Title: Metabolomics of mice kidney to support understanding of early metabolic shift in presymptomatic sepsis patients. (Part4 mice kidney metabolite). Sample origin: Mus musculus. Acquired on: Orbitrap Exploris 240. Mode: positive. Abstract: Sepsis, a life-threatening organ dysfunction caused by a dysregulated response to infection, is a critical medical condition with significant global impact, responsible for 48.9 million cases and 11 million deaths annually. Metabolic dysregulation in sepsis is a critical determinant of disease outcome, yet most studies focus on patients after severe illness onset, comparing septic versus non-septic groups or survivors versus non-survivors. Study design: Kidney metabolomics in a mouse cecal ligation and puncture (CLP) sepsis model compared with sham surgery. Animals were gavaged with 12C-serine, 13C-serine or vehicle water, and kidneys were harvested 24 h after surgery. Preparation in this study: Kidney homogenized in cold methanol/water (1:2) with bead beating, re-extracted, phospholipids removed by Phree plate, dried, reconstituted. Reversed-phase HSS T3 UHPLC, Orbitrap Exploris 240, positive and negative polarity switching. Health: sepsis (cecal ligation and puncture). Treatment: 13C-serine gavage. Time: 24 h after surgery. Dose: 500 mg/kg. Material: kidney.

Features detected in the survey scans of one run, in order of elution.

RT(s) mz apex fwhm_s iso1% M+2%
433 417.271 6.8e5 3 - -
433 857.985 6.1e5 4 - -
433 756.228 5.9e5 3 - -
433 630.525 5.6e5 3 97 -
433 630.694 5.5e5 3 - -
433 783.427 5.1e5 3 - -
433 619.343 4.1e5 3 - -
433 273.167 3.9e5 4 - -
433 760.201 3.9e5 3 - -
433 713.603 3.8e5 3 - -
434 585.365 2.4e6 3 - -
434 498.816 2.1e6 3 53 -
434 562.571 6.2e5 3 - -
434 759.952 5.7e5 3 - -
434 562.321 5.2e5 3 95 -
435 327.170 2.9e6 3 - -
435 354.179 1.7e6 3 - -
435 155.047 1.4e6 3 - -
435 177.112 1.0e6 3 - -
435 103.039 9.6e5 3 - -
435 199.094 8.6e5 2 - -
435 832.156 7.8e5 2 - -
435 330.239 7.0e5 5 - -
435 599.340 6.8e5 3 - -
435 782.614 4.3e5 3 - -
435 813.417 4.2e5 3 85 -
435 101.060 3.8e5 5 - -
435 621.846 2.7e6 3 61 -
435 366.181 1.0e6 3 - -
435 356.254 6.1e5 3 - -
435 891.500 5.2e5 3 - -
436 601.372 9.5e5 3 - -
436 861.490 9.3e5 3 70 -
436 689.394 9.2e5 3 - -
436 861.741 8.4e5 3 - -
436 689.595 7.5e5 3 - -
436 392.254 6.3e5 5 - -
436 689.795 5.5e5 3 - -
436 733.430 4.7e5 4 - -
436 861.238 4.2e5 3 78 -
437 161.096 2.7e6 3 - -
437 843.731 1.7e6 3 74 -
437 843.982 1.7e6 3 - -
437 675.387 1.3e6 3 - -
437 675.186 1.2e6 3 - -
437 732.426 1.0e6 3 87 -
437 675.587 9.9e5 3 - -
437 181.071 9.2e5 3 - -
437 133.101 9.0e5 3 - -
437 88.021 8.9e5 3 - -
437 163.060 8.5e5 3 - -
437 179.107 7.7e5 4 - -
437 843.479 7.5e5 5 - -
437 674.986 7.5e5 3 - -
437 223.130 6.9e5 3 - -
437 844.484 6.6e5 3 - -
437 93.070 6.3e5 3 - -
437 685.063 5.1e5 3 96 -
437 528.376 5.0e5 3 - -
437 675.788 4.7e5 3 - -
437 189.037 4.3e5 3 - -
437 806.435 3.8e5 7 - -
437 231.207 1.8e6 3 - -
437 211.094 1.7e6 3 - -
437 687.373 1.5e6 3 - -
437 225.043 1.3e6 3 - -
437 824.646 1.1e6 3 - -
437 151.112 1.1e6 3 - -
437 715.414 1.1e6 3 - -
437 824.845 9.5e5 3 - -
437 687.205 8.9e5 3 110 -
437 824.446 8.4e5 3 58 -
437 123.117 7.9e5 5 - -
437 687.707 7.3e5 3 - -
437 189.112 6.7e5 4 - -
437 203.128 6.6e5 3 - -
437 737.394 6.1e5 3 - -
437 171.102 6.0e5 3 - -
437 825.250 5.5e5 3 - -
437 183.101 4.6e5 5 - -
437 202.144 3.8e5 3 - -
438 658.880 2.9e6 3 71 -
438 842.052 1.6e6 3 - -
438 841.852 1.5e6 3 28 -
438 842.253 1.5e6 3 - -
438 756.578 1.3e6 3 99 -
438 842.452 1.2e6 3 - -
438 842.654 7.8e5 2 - -
438 701.710 6.5e5 3 127 -
438 701.878 6.5e5 3 72 -
438 756.410 5.6e5 3 - -
438 908.090 5.0e5 3 - -
438 776.254 4.5e5 7 - -
438 567.810 4.2e5 3 - -
438 816.926 4.1e5 3 83 -
439 367.238 2.1e6 3 - -
439 756.744 1.4e6 3 - -
439 648.782 1.2e6 3 - -
439 648.925 1.0e6 3 - -
439 648.639 8.2e5 3 - -
439 757.078 7.7e5 3 - -
439 907.892 6.0e5 3 - -
439 860.126 5.6e5 4 97 -
439 819.321 3.9e5 5 - -
439 101.096 2.0e6 3 - -
439 172.133 1.7e6 3 - -
439 443.323 1.4e6 3 - -
439 185.115 7.7e5 3 - -
439 83.085 6.6e5 3 - -
439 776.202 4.8e5 4 - -
440 227.125 1.7e6 3 - -
440 645.024 9.5e5 3 122 -
440 155.107 8.9e5 5 - -
440 173.117 4.6e5 4 - -
440 195.099 4.4e5 3 - -
440 109.101 4.0e5 12 - -
441 213.160 1.5e6 3 - -
441 762.987 5.6e5 3 - -
441 146.117 4.8e5 3 - -
441 383.264 3.9e5 5 - -
441 129.091 7.4e5 3 - -
441 679.358 6.7e5 3 - -
441 723.532 4.8e5 3 - -
442 198.149 1.0e6 3 - -
442 200.074 1.0e6 3 - -
442 776.078 5.5e5 3 - -
443 651.368 2.1e6 3 92 -
443 566.299 1.4e6 3 - -
443 89.071 1.2e6 3 - -
443 177.127 9.2e5 3 - -
443 255.207 2.4e6 3 - -
443 207.159 2.0e6 3 - -
443 767.958 6.2e5 3 - -
443 392.254 5.9e5 5 - -
444 254.173 2.8e6 3 - -
444 183.138 1.4e6 3 - -
444 222.146 1.1e6 3 - -
444 95.085 7.8e5 3 - -
444 334.178 7.1e5 3 - -
444 201.149 6.3e5 3 - -
444 791.288 5.8e5 5 - -
444 151.096 5.0e5 9 - -
445 69.717 2.9e6 2 - -
445 265.070 1.9e6 3 - -
445 119.085 1.0e6 3 - -
445 225.043 7.9e5 5 - -
445 163.977 4.3e5 13 - -
446 350.181 2.1e6 3 - -
446 828.948 1.3e6 2 - -
446 355.137 1.2e6 3 - -
446 847.941 4.7e5 4 - -
447 761.739 1.3e6 5 173 -
447 842.250 9.0e5 5 - -
447 824.642 7.8e5 3 - -
447 842.448 7.7e5 5 - -
447 913.885 6.5e5 3 - -
447 754.063 5.0e5 6 - -
447 652.555 2.6e6 3 - -
447 761.906 2.2e6 3 75 -
447 543.630 1.4e6 3 - -
447 372.286 1.1e6 4 - -
447 914.087 1.1e6 3 - -
447 820.437 1.0e6 3 - -
447 728.605 8.5e5 3 - -
447 543.295 7.4e5 3 - -
447 828.169 7.3e5 3 - -
447 842.648 4.8e5 3 - -
448 827.918 5.2e5 4 - -
449 807.447 2.3e6 3 135 -
449 479.321 1.9e6 3 - -
449 309.227 1.9e6 5 - -
449 748.419 1.2e6 3 - -
449 748.621 1.0e6 3 - -
449 748.821 5.0e5 5 - -
449 845.256 5.0e5 3 - -
450 963.294 1.4e6 3 - -
450 775.433 7.6e5 4 - -
450 167.107 4.9e5 16 - -
451 562.908 3.0e6 3 - -
451 603.354 2.8e6 3 - -
451 625.336 2.3e6 3 - -
451 717.115 2.2e6 3 - -
451 709.381 1.8e6 2 - -
451 717.366 1.7e6 3 - -
451 945.170 1.6e6 2 - -
451 692.042 1.0e6 3 112 -
451 563.710 1.0e6 3 - -
451 955.815 1.0e6 2 - -
451 708.879 9.5e5 2 - -
451 775.232 7.6e5 3 - -
451 948.753 7.6e5 2 - -
452 894.462 4.9e5 5 - -
453 791.686 6.2e5 6 - -
454 872.527 1.7e6 3 - -
454 212.165 1.2e6 3 - -
454 158.027 1.4e6 3 - -
454 236.072 1.1e6 3 - -
455 268.188 9.5e5 3 - -
456 214.180 2.2e6 3 - -
456 287.149 2.1e6 3 - -
456 823.055 8.4e5 2 - -
456 891.488 7.2e5 3 - -
457 798.867 2.2e6 3 - -
457 798.958 1.9e6 3 - -
457 799.049 1.9e6 3 - -
457 878.752 1.8e6 3 - -
457 798.774 1.8e6 4 - -
457 878.654 1.6e6 3 - -
457 799.139 1.6e6 3 - -
457 878.851 1.4e6 3 - -
457 878.552 1.3e6 3 - -
457 799.229 1.1e6 3 - -
457 798.686 1.1e6 3 - -
457 878.452 8.6e5 3 130 -
457 207.138 5.8e5 3 - -
457 203.128 1.3e6 3 - -
457 216.196 9.2e5 2 - -
457 732.462 7.8e5 3 - -
457 799.322 5.9e5 3 - -
457 732.295 5.9e5 3 - -
457 225.110 4.8e5 3 - -
457 185.117 4.0e5 6 - -
458 483.304 8.5e5 3 - -
458 181.122 8.1e5 3 - -
459 592.405 1.6e6 3 - -
459 381.254 1.2e6 3 - -
459 549.344 6.5e5 3 - -
460 87.044 2.7e6 3 - -
460 205.143 1.4e6 3 - -
460 824.449 7.5e5 3 - -
460 824.651 6.8e5 3 - -
460 187.133 4.1e5 3 - -
460 332.161 2.1e6 3 - -
460 257.222 1.2e6 3 - -
460 337.116 6.7e5 3 - -
460 113.060 6.0e5 11 - -
460 186.149 6.0e5 3 - -
460 144.138 5.7e5 3 - -
460 241.141 4.8e5 3 - -
461 384.296 1.3e6 4 - -
461 367.269 1.1e6 4 - -
461 163.075 1.0e6 3 - -
461 725.738 9.1e5 3 - -
461 315.134 5.1e5 3 - -
463 259.238 1.4e6 3 - -
463 251.128 4.7e5 3 - -
464 217.122 9.7e5 3 - -
464 299.062 1.5e6 3 - -
464 495.224 1.2e6 3 - -
464 339.054 7.3e5 4 - -
465 749.754 6.0e5 5 - -
466 229.180 2.7e6 4 - -
466 810.417 2.6e6 3 - -
466 810.508 2.5e6 3 - -
466 810.690 1.9e6 3 - -
466 266.152 1.8e6 3 - -
466 891.559 1.7e6 3 - -
466 810.598 1.7e6 3 - -
466 107.049 1.7e6 3 - -
466 891.658 1.7e6 3 - -
466 810.780 1.6e6 4 - -
466 891.459 1.6e6 3 - -
466 298.178 1.5e6 3 - -
466 243.195 1.5e6 3 - -
466 810.871 1.3e6 3 - -
466 891.757 1.3e6 3 - -
466 891.359 1.3e6 3 94 -
466 242.211 1.1e6 3 - -
466 177.055 9.5e5 3 - -
466 810.234 7.3e5 3 - -
466 227.212 7.2e5 3 - -
466 249.149 6.9e5 6 - -
466 891.961 6.3e5 3 - -
466 811.143 6.2e5 5 - -
466 109.101 1.7e6 3 - -
466 95.085 7.0e5 5 - -
466 815.504 6.8e5 3 - -
466 815.409 5.6e5 3 - -
466 811.052 4.9e5 5 - -
466 235.133 4.6e5 7 - -
467 241.178 7.0e5 3 - -
467 617.356 5.3e5 3 - -
468 255.158 4.9e5 7 - -
469 346.223 7.3e5 3 - -
469 191.164 6.2e5 3 - -
470 225.043 2.5e6 3 - -
470 448.218 1.8e6 3 - -
470 237.079 1.7e6 2 - -
470 264.055 1.3e6 3 - -
470 265.053 1.0e6 3 - -
470 207.032 8.4e5 3 - -
470 753.754 6.6e5 3 94 -
470 279.030 6.4e5 3 - -
470 215.164 4.1e5 5 - -
470 240.196 3.9e5 4 - -
471 265.104 1.0e6 3 - -
471 170.154 7.6e5 3 - -
471 237.157 7.5e5 3 - -
471 308.171 5.0e5 3 - -
471 241.141 4.1e5 3 - -
471 237.147 3.9e5 9 - -
472 442.338 7.8e5 5 - -
472 81.070 5.0e5 5 - -
473 348.990 7.3e5 3 - -
473 98.984 4.1e5 3 - -
474 174.992 1.4e6 3 - -
474 534.255 8.8e5 3 - -
474 350.987 6.2e5 3 - -
474 254.994 5.5e5 3 - -
474 392.228 5.4e5 3 - -
474 244.206 3.9e5 3 - -
475 376.260 3.0e6 3 18 -
476 202.180 6.7e5 3 - -
476 266.139 5.0e5 3 - -
476 242.211 4.8e5 4 - -
477 620.292 7.7e5 3 - -
478 225.149 1.4e6 3 - -
479 139.148 1.2e6 3 - -
479 81.070 1.2e6 3 - -
479 309.204 6.0e5 5 - -
479 97.101 5.7e5 3 - -
479 177.127 5.1e5 3 - -
480 249.185 5.9e5 7 - -
481 225.196 1.2e6 3 - -
481 209.154 1.1e6 4 - -
481 228.269 7.9e5 3 - -
482 371.241 1.2e6 70 - -
482 295.190 4.2e5 3 - -
482 318.281 4.0e5 3 - -
483 198.185 5.0e5 3 - -
484 288.290 1.0e6 3 - -
484 227.201 6.4e5 4 - -
484 376.298 6.0e5 20 - -
485 249.206 1.7e6 5 11 -
485 302.269 1.6e6 3 - -
485 437.194 1.1e6 3 - -
485 359.316 8.1e5 11 - -
485 119.086 6.6e5 3 - -
485 446.254 6.5e5 3 - -
485 341.305 4.5e5 11 - -
485 173.154 4.4e5 5 - -
485 219.138 4.6e5 3 - -
486 381.298 1.9e6 11 23 -
486 254.211 4.1e5 3 - -
487 230.248 6.7e5 3 - -
487 297.204 6.5e5 61 - -
487 214.253 5.5e5 3 - -
487 304.894 4.5e5 74 - -
487 225.128 3.8e5 4 - -
488 231.159 3.1e6 3 11 -
488 171.102 1.9e6 3 - -
488 189.112 8.1e5 3 - -
488 129.055 7.8e5 3 - -
488 430.347 5.6e5 3 - -
488 253.180 4.4e5 6 - -
489 227.164 2.1e6 4 13 -
489 209.154 1.4e6 3 - -
489 249.146 8.8e5 3 - -
489 706.328 4.6e5 3 - -
489 256.227 2.6e6 3 14 -
489 278.209 1.3e6 3 14 -
489 221.117 1.2e6 3 - -
489 310.235 9.5e5 3 - -
489 277.180 9.3e5 3 - -
490 172.170 2.2e6 3 - -
490 290.269 1.0e6 3 - -
490 135.080 5.7e5 3 - -
493 251.070 2.9e6 4 16 -
493 347.125 1.2e6 5 22 -
493 311.128 5.3e5 3 - -
494 230.248 4.4e5 4 - -
495 177.055 6.3e5 3 - -
495 237.079 5.2e5 5 - -
495 251.128 4.6e5 3 - -
495 163.039 3.9e5 5 - -
495 239.162 1.0e6 4 - -
495 623.890 8.4e5 3 - -
495 263.082 4.9e5 4 - -
496 601.375 1.6e6 3 64 -
496 579.863 1.2e6 3 - -
496 557.850 1.2e6 3 - -
496 111.117 9.1e5 5 - -
496 304.300 7.2e5 3 - -
496 229.143 6.1e5 3 - -
497 315.093 2.7e6 3 22 15
497 337.075 2.4e6 3 29 -
497 224.062 2.0e6 3 - -
497 535.335 1.9e6 3 52 -
497 299.062 1.7e6 3 - -
497 332.120 1.7e6 3 22 -
497 225.061 1.4e6 3 - -
497 298.082 1.3e6 3 - -
497 299.078 8.5e5 3 - -
497 225.043 4.8e5 3 - -
497 288.290 1.6e6 3 - -
497 469.296 1.1e6 3 58 -
497 447.283 6.7e5 4 - -
497 788.479 5.4e5 3 - -
497 744.453 5.3e5 3 - -
497 353.049 4.9e5 3 - -
